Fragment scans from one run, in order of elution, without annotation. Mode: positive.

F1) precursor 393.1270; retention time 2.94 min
300.1122 (100)
216.0879 (63)
301.1071 (19)
302.1024 (17)
359.1243 (16)
240.0913 (14)
338.9287 (14)
276.8815 (11)
311.1761 (10)
354.2213 (10)
377.1251 (10)
327.1849 (8)
241.0879 (7)
217.0944 (7)
313.2028 (7)
349.0524 (7)
361.1229 (6)
343.1241 (6)
149.1336 (6)
269.0532 (6)
215.0539 (6)
362.1214 (6)
361.1385 (6)
313.1879 (5)
247.1253 (5)
299.8895 (5)
204.0867 (5)
221.9794 (5)
211.9955 (5)
149.0235 (5)
204.0964 (5)
117.0397 (5)
249.0454 (5)
294.1558 (5)
355.1139 (5)
335.1047 (4)

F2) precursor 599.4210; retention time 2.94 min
298.2036 (100)
216.1191 (94)
302.1944 (63)
299.2078 (25)
385.2589 (25)
269.0917 (24)
102.0922 (23)
386.2690 (23)
512.7908 (23)
166.1614 (22)
202.1085 (20)
84.0820 (19)
416.2394 (19)
543.9386 (18)
481.8857 (16)
474.5449 (16)
426.9141 (15)
571.2872 (15)
542.1937 (15)
123.1150 (14)
387.0333 (14)
285.1955 (13)
211.0262 (13)
525.4349 (13)
416.3737 (12)
565.1032 (12)
467.3417 (11)
416.2246 (11)
490.0359 (11)
160.0397 (10)
217.1201 (10)
563.1682 (10)
525.4023 (10)
337.0859 (9)
462.0936 (9)
301.0070 (8)

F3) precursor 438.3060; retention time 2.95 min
297.9971 (100)
397.2551 (55)
341.8927 (45)
184.1675 (41)
391.7321 (37)
215.0103 (37)
298.0583 (37)
343.1888 (33)
396.2809 (33)
355.2444 (33)
243.9135 (33)
210.0092 (28)
148.0504 (26)
261.1168 (25)
359.1090 (25)
398.2411 (25)
356.2264 (23)
310.1639 (22)
366.0088 (21)
356.0152 (21)
353.2161 (20)
395.2771 (20)
423.0558 (20)
403.1006 (20)
419.2318 (20)
379.2394 (20)
348.1487 (19)
369.0060 (19)
399.0562 (19)
400.2654 (18)
347.3868 (18)
396.2505 (17)
398.9790 (17)
376.0615 (16)
250.0252 (16)
297.9506 (16)

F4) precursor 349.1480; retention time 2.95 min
309.0471 (100)
302.0614 (58)
291.0388 (56)
239.0389 (50)
293.1022 (39)
236.0475 (38)
311.0213 (36)
275.0594 (36)
285.0699 (34)
272.0645 (33)
292.0519 (30)
349.1446 (30)
234.0436 (29)
332.1118 (28)
225.0422 (27)
309.1303 (27)
290.0636 (26)
228.0011 (25)
273.0699 (25)
162.0848 (24)
258.0298 (24)
137.0001 (24)
335.0968 (24)
312.1821 (23)
249.0079 (22)
261.0292 (22)
309.0669 (21)
288.0896 (21)
121.0348 (20)
201.0739 (20)
262.0299 (20)
334.1200 (20)
308.0948 (19)
232.9316 (19)
282.1648 (19)
283.9863 (19)

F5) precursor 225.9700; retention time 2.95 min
211.0866 (100)
183.9296 (68)
209.0018 (61)
165.0125 (49)
142.9079 (48)
97.9697 (34)
212.0864 (23)
165.9212 (21)
155.0246 (19)
183.9176 (17)
182.0933 (13)
211.0732 (13)
188.0000 (13)
160.9150 (12)
189.0104 (12)
93.0318 (11)
185.0083 (11)
211.0172 (10)
207.0325 (10)
208.1253 (9)
210.0004 (9)
168.9461 (8)
98.9682 (8)
209.0308 (8)
141.9488 (7)
142.9855 (7)
156.0202 (7)
182.0732 (7)
185.0668 (7)
183.9595 (7)
142.9658 (7)
124.8936 (7)
185.0361 (6)
141.9629 (6)
199.0978 (6)
124.9033 (6)

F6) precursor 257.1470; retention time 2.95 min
223.0303 (100)
222.0368 (63)
133.0030 (60)
116.1056 (41)
157.0744 (28)
217.0340 (23)
123.1187 (21)
183.0268 (18)
136.0754 (15)
219.0412 (15)
243.1171 (15)
120.0219 (15)
243.0807 (14)
218.0210 (13)
216.0114 (13)
241.0474 (13)
231.0958 (12)
219.0259 (12)
222.2063 (12)
185.0083 (12)
212.1637 (11)
148.0383 (11)
197.0406 (11)
201.0377 (11)
121.0285 (11)
153.0130 (11)
157.0917 (10)
159.0901 (10)
198.8941 (9)
222.1524 (9)
238.0436 (9)
175.9551 (9)
190.0442 (9)
240.0799 (9)
198.0436 (9)

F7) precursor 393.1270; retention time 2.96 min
359.1175 (100)
305.0182 (52)
346.0597 (44)
300.1082 (28)
298.0439 (24)
331.1027 (23)
221.9040 (22)
353.0986 (21)
307.0385 (20)
375.0656 (19)
349.1023 (19)
256.9915 (17)
366.0786 (17)
322.0738 (15)
292.8905 (14)
310.9662 (14)
354.2163 (14)
375.1121 (14)
360.1229 (13)
115.9793 (13)
315.0359 (13)
216.0908 (13)
241.0925 (12)
299.2176 (12)
151.0355 (11)
259.1166 (11)
351.0767 (11)
207.0276 (11)
240.0891 (11)
377.1406 (11)
349.0552 (11)
223.0579 (11)
305.1725 (11)
357.0927 (10)
172.9849 (10)
331.1347 (10)

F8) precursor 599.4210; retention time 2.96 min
216.1263 (100)
302.1938 (61)
385.2757 (46)
298.2073 (43)
102.0929 (39)
159.0650 (33)
416.2208 (30)
481.0318 (25)
217.1289 (22)
216.1136 (21)
292.0370 (15)
121.0263 (15)
560.0791 (14)
491.9061 (13)
553.9961 (13)
452.9823 (13)
417.0570 (12)
278.0313 (11)
397.0335 (11)
467.3674 (10)
368.4413 (10)
400.0177 (10)
123.1150 (9)
115.0406 (9)
329.0260 (9)
384.9228 (8)
184.0214 (8)
104.1026 (7)
386.2704 (7)
556.0773 (7)
585.2090 (7)
242.1423 (7)
303.1920 (7)
441.8876 (7)
469.4288 (7)
526.5497 (7)

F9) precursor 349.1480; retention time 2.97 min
309.0547 (100)
233.0400 (39)
126.0389 (39)
291.0405 (39)
284.0443 (37)
331.0727 (35)
289.0681 (31)
334.1167 (28)
277.0295 (27)
310.0500 (23)
121.0323 (23)
126.0480 (22)
285.0692 (22)
268.8917 (18)
333.0945 (17)
307.1137 (17)
308.0617 (17)
237.0287 (17)
289.1630 (16)
292.8460 (16)
333.0663 (16)
293.0663 (15)
99.0260 (14)
271.1529 (13)
269.1337 (12)
147.0385 (12)
209.0068 (12)
310.1601 (12)
222.9379 (11)
277.0649 (11)
249.0663 (11)
144.0469 (11)
187.0548 (11)
309.0969 (10)
311.0545 (10)
191.0248 (10)

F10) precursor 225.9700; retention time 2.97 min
142.9060 (100)
165.0138 (58)
209.0083 (57)
183.9349 (40)
185.0041 (22)
124.8953 (19)
208.9914 (18)
160.9150 (15)
122.9361 (13)
209.0372 (10)
165.0483 (10)
211.0443 (9)
211.0873 (9)
168.0706 (9)
143.0116 (9)
180.9999 (9)
188.0870 (8)
97.9747 (8)
167.0624 (7)
147.0063 (7)
184.0130 (6)
147.0275 (6)
158.9652 (6)
166.0138 (6)
210.0606 (6)
186.9626 (6)
100.1118 (5)
142.9584 (5)
142.0098 (5)
183.0247 (5)
187.0175 (5)
195.0746 (5)
140.9457 (4)
99.9721 (4)
135.9944 (4)
162.0415 (4)

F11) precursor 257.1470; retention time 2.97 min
223.0312 (100)
222.0361 (84)
133.0045 (75)
217.0267 (46)
215.0588 (31)
240.1178 (30)
216.9171 (26)
173.0383 (25)
168.9429 (22)
121.0270 (21)
197.0404 (21)
193.1342 (20)
134.0062 (19)
153.0529 (18)
156.9128 (17)
217.0772 (16)
238.0687 (16)
184.0997 (15)
137.0277 (14)
180.0591 (14)
239.0909 (13)
215.0884 (13)
199.0107 (12)
221.0366 (12)
228.0949 (11)
187.0239 (10)
217.9661 (10)
229.1134 (10)
237.8636 (10)
242.0713 (10)
250.9531 (10)
219.0192 (9)
158.0611 (9)
240.0501 (9)
245.0667 (9)

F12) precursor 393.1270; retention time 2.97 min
295.0075 (100)
187.0353 (64)
348.9574 (60)
350.0449 (49)
328.9763 (45)
375.1340 (42)
309.8861 (39)
347.0569 (39)
377.1353 (39)
358.1573 (36)
157.0000 (36)
349.1940 (35)
121.0296 (33)
155.0341 (32)
344.9385 (32)
375.0543 (32)
336.9621 (32)
247.0394 (31)
265.0074 (31)
254.8910 (30)
352.2101 (30)
209.0354 (30)
355.1753 (30)
264.8928 (29)
335.0956 (29)
184.0167 (28)
310.9635 (28)
311.1786 (27)
327.8974 (27)
348.1819 (27)
91.0573 (27)
348.1152 (26)
360.2430 (26)
183.0452 (25)
347.0950 (25)
155.0061 (25)

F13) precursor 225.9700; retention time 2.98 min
183.9325 (100)
142.9054 (83)
168.9531 (29)
165.9217 (26)
124.9008 (24)
141.9597 (20)
160.9204 (20)
153.0540 (18)
211.0542 (16)
185.0390 (16)
183.0565 (15)
209.0013 (15)
97.9724 (13)
145.9308 (13)
130.0637 (12)
140.9482 (12)
202.9726 (12)
142.9651 (12)
193.0457 (11)
165.0158 (10)
209.0689 (10)
186.9569 (9)
210.0064 (9)
183.0833 (9)
124.9583 (9)
181.0875 (9)
185.1305 (9)
187.0516 (9)
200.0625 (9)
96.9580 (9)
207.1489 (8)
142.9348 (8)
149.0500 (8)
186.0336 (8)
103.9929 (7)
210.1208 (7)

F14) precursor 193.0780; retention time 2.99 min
113.9631 (100)
155.0305 (73)
102.0900 (48)
176.9601 (36)
135.0445 (35)
101.0276 (32)
72.9368 (31)
102.0969 (19)
136.9819 (19)
178.0504 (14)
59.0096 (13)
141.9398 (11)
174.1505 (11)
173.0368 (11)
83.0112 (11)
107.0238 (10)
177.0432 (9)
164.0724 (9)
70.9472 (9)
131.0496 (9)
175.0469 (9)
175.0799 (8)
169.1339 (8)

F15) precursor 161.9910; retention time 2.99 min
144.0451 (100)
147.0267 (17)
146.0180 (17)
135.0465 (14)
145.0453 (13)
146.0298 (11)
85.9486 (9)
124.9570 (9)
103.0109 (9)
116.0467 (8)
121.0701 (7)
135.0767 (6)
133.0258 (6)
122.0149 (5)
107.0438 (5)
77.0454 (4)
136.0477 (4)

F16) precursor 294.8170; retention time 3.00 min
216.1212 (100)
255.0526 (79)
235.0452 (67)
256.2608 (66)
102.0928 (53)
253.0610 (45)
202.1048 (37)
193.1439 (36)
254.0246 (36)
211.0616 (34)
149.0211 (34)
216.0869 (33)
279.0836 (32)
258.1769 (30)
257.0620 (30)
119.0875 (29)
258.0616 (28)
236.0383 (28)
243.1434 (26)
239.0531 (25)
255.0954 (25)
124.9678 (23)
191.1359 (23)
256.1208 (22)
209.0419 (22)
159.0699 (20)
123.1191 (20)
215.9783 (20)
168.9085 (20)
213.0704 (19)
150.1331 (18)
151.9953 (18)
255.0771 (18)
167.0664 (17)
228.9384 (17)
256.1384 (17)

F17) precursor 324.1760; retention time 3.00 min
211.1125 (100)
286.1017 (85)
285.1269 (79)
239.0947 (78)
238.0781 (71)
133.0954 (70)
264.9684 (68)
179.1059 (61)
177.0541 (59)
282.0956 (58)
201.0731 (58)
268.9820 (53)
195.1028 (48)
243.1214 (47)
305.1015 (46)
265.8759 (46)
223.0514 (46)
228.0897 (44)
252.0126 (43)
239.0478 (41)
173.1422 (40)
269.1039 (40)
277.0939 (40)
210.0828 (40)
243.0513 (38)
290.1083 (38)
204.9491 (37)
241.0609 (37)
310.1064 (37)
240.0506 (36)
305.0831 (35)
284.2944 (34)
183.0137 (32)
267.1123 (32)
298.0675 (31)
146.0381 (31)

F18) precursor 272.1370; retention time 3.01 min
253.0689 (100)
253.1136 (66)
206.9173 (48)
188.9055 (45)
123.1147 (44)
256.0563 (40)
233.9981 (38)
169.0434 (36)
218.0040 (35)
209.0701 (32)
190.9425 (28)
228.0865 (28)
225.0465 (26)
144.9198 (25)
256.1045 (24)
255.0569 (24)
193.0044 (23)
266.8947 (22)
213.0309 (22)
187.0518 (22)
257.1071 (19)
214.0497 (19)
209.0475 (18)
257.0816 (18)
207.1220 (18)
252.9207 (17)
233.0333 (17)
230.9966 (17)
210.0712 (16)
226.0967 (15)
132.1015 (15)
236.0142 (15)
233.0222 (15)
141.0143 (14)
232.0535 (14)
192.0228 (14)

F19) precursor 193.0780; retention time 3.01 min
113.9619 (100)
155.0290 (44)
153.0441 (30)
173.0358 (23)
72.9380 (17)
154.0623 (15)
135.0458 (14)
112.9871 (14)
134.9939 (14)
193.0800 (13)
150.9675 (13)
151.0285 (13)
177.0538 (12)
176.0897 (12)
153.0548 (11)
137.0175 (11)
164.0733 (10)
175.0817 (10)
152.0371 (10)
108.9714 (10)
136.9824 (10)
140.1084 (9)
143.0332 (9)
134.0312 (9)
182.1655 (9)
135.0354 (9)
148.0750 (8)
114.9572 (8)
167.0871 (8)
156.0909 (7)
111.0488 (7)
166.0969 (7)
141.0923 (7)
109.0601 (6)
111.9780 (6)
176.9557 (6)

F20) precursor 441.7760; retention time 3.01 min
202.1084 (100)
334.7235 (96)
102.0952 (77)
216.1251 (77)
335.2329 (60)
402.9522 (53)
284.1859 (43)
308.0641 (32)
308.9962 (32)
314.9171 (31)
357.0450 (29)
379.1382 (29)
184.1705 (27)
385.2638 (25)
400.1198 (24)
261.0279 (24)
84.0861 (23)
246.9639 (23)
318.9512 (23)
401.1460 (23)
260.0247 (22)
312.9901 (22)
319.2192 (21)
278.0235 (21)
232.9733 (21)
342.8391 (20)
402.0918 (20)
227.1353 (20)
335.7208 (20)
348.0522 (20)
361.1133 (20)
381.2239 (20)
334.7435 (20)
238.9911 (19)
253.0558 (19)
300.0632 (19)

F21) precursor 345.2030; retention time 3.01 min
283.1125 (100)
265.1043 (78)
313.1060 (38)
165.0723 (36)
283.0976 (36)
159.0056 (33)
172.8603 (32)
314.0980 (32)
140.8667 (30)
215.0521 (28)
327.0880 (27)
221.0672 (27)
285.0153 (24)
165.1073 (22)
260.8759 (22)
284.0900 (22)
150.0795 (22)
327.1056 (21)
173.0413 (21)
190.1135 (21)
258.8760 (20)
302.0500 (20)
191.0671 (19)
206.9808 (19)
286.2139 (19)
305.1181 (19)
144.8717 (19)
286.0847 (18)
286.9567 (18)
168.8595 (18)
229.0650 (17)
283.9703 (17)
306.0457 (17)
272.0374 (17)
181.0441 (16)
223.0524 (16)

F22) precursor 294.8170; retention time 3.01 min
215.0031 (100)
253.0662 (85)
202.1061 (58)
196.9966 (45)
197.9968 (40)
123.1166 (39)
235.0590 (39)
237.0355 (37)
216.1260 (33)
201.0484 (31)
255.0377 (31)
208.0432 (31)
254.0472 (29)
215.9712 (27)
196.9831 (24)
257.0944 (24)
202.1184 (24)
207.0597 (23)
193.1464 (22)
254.9960 (22)
187.1212 (22)
280.1008 (21)
256.2646 (20)
214.9906 (20)
159.0678 (20)
199.9868 (20)
162.1851 (20)
123.9959 (20)
150.9750 (20)
234.1149 (20)
119.0867 (18)
256.2509 (17)
254.0759 (17)
252.9800 (16)
234.0074 (16)
280.1406 (15)

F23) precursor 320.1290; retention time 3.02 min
136.0616 (100)
161.9176 (74)
283.0870 (56)
281.0590 (42)
206.9145 (42)
233.9051 (36)
280.1064 (30)
303.1656 (28)
281.1740 (27)
279.0864 (24)
267.0425 (22)
302.1631 (22)
302.1046 (22)
237.0237 (20)
305.1205 (19)
262.0407 (19)
283.1049 (18)
256.9939 (17)
257.1318 (17)
306.0816 (15)
116.9694 (15)
245.0547 (14)
302.0604 (14)
179.0516 (14)
282.3324 (14)
236.0389 (13)
133.9213 (13)
240.0853 (13)
301.0487 (13)
236.8313 (13)
246.1378 (13)
282.0808 (13)
137.0691 (13)
240.0298 (12)
264.0207 (12)
279.0493 (12)

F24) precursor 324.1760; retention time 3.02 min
309.0903 (100)
265.1098 (83)
283.1114 (66)
123.1257 (65)
249.1623 (60)
229.0656 (56)
196.1372 (48)
281.0598 (47)
309.0758 (46)
285.1330 (41)
250.0451 (39)
221.0165 (38)
284.1790 (38)
227.1974 (36)
283.0228 (35)
267.0009 (34)
241.0839 (33)
69.0338 (31)
305.1262 (30)
317.8816 (29)
282.0963 (28)
135.0798 (25)
302.1938 (24)
291.9652 (24)
314.1554 (24)
213.1044 (23)
223.0528 (22)
283.0839 (22)
298.0702 (22)
233.0325 (21)
243.1165 (21)
286.1263 (21)
219.0859 (20)
222.8644 (19)
266.1068 (19)
269.0404 (19)

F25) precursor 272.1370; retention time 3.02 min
231.0453 (100)
169.0448 (72)
213.0340 (47)
187.0548 (19)
203.0471 (15)
185.0379 (8)
232.0458 (7)
170.0488 (5)

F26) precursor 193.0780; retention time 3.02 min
113.9642 (100)
135.0493 (53)
96.0127 (42)
72.9359 (41)
193.0797 (34)
111.9725 (25)
155.0415 (23)
145.0301 (23)
84.0489 (22)
138.1850 (20)
110.0746 (18)
147.0782 (18)
116.0591 (18)
113.0216 (17)
152.0132 (17)
170.0296 (16)
177.0538 (16)
151.0331 (16)
167.0759 (16)
77.0400 (15)
175.1118 (14)
170.0167 (13)
163.0598 (12)
109.9797 (11)
145.0453 (11)
134.0083 (11)
166.0774 (11)
97.9662 (10)
112.9945 (10)
149.0570 (10)
177.9941 (10)
155.0259 (10)
153.0110 (10)
154.0086 (10)
127.9944 (9)
157.0417 (9)

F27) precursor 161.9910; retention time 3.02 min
144.0481 (100)
144.0374 (95)
137.0980 (63)
120.0433 (45)
124.9490 (43)
124.9596 (43)
95.0644 (41)
128.1471 (41)
107.0520 (39)
143.0417 (38)
123.0762 (36)
60.0007 (32)
97.9533 (32)
146.0274 (31)
142.0672 (30)
119.0419 (29)
105.0721 (27)
106.0686 (26)
122.0677 (22)
134.0594 (22)
83.9365 (19)
136.0277 (19)
136.0837 (19)
148.0850 (18)
81.9549 (17)
97.9406 (15)
145.0497 (15)

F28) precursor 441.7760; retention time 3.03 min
265.0875 (100)
334.7275 (90)
400.0288 (72)
216.1238 (54)
335.4021 (43)
251.0841 (42)
335.1126 (40)
102.0908 (38)
202.1029 (37)
291.0319 (36)
399.0269 (33)
240.0619 (32)
344.0908 (32)
381.0768 (30)
202.0896 (29)
167.0588 (29)
383.0543 (28)
216.1138 (26)
403.0251 (25)
441.7813 (25)
398.1157 (25)
409.0483 (24)
401.0372 (23)
159.0781 (22)
427.1109 (22)
326.9717 (21)
227.0266 (21)
369.1081 (21)
356.0491 (19)
383.1028 (18)
185.0402 (18)
328.0079 (18)
284.1155 (18)
303.0805 (18)
330.0257 (17)
291.9923 (17)

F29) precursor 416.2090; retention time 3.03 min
398.1366 (100)
375.0742 (67)
373.1299 (54)
377.0677 (51)
226.0280 (51)
335.1070 (46)
287.0927 (41)
256.0582 (38)
259.0782 (33)
302.9284 (33)
215.0097 (31)
121.0692 (29)
331.0034 (28)
330.0227 (26)
335.0370 (25)
170.0442 (24)
233.9828 (23)
336.1169 (22)
240.9280 (22)
260.0807 (21)
275.0469 (21)
333.1077 (21)
145.0291 (20)
196.9877 (20)
216.1223 (20)
283.1527 (20)
358.0839 (20)
332.9530 (20)
377.2207 (19)
309.0603 (18)
217.9988 (18)
338.9337 (17)
379.2049 (17)
203.0268 (16)
243.0897 (16)
269.9591 (16)

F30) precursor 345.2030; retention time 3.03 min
265.1019 (100)
283.1127 (85)
327.1022 (21)
266.1045 (16)
284.1159 (15)
247.0892 (4)

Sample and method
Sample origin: Lecanicillium psalliotae
Instrument: Xevo TQ MS
Run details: medium: brown rice; strain: H35
Study: L psaliote H35 pure compared on three substrates
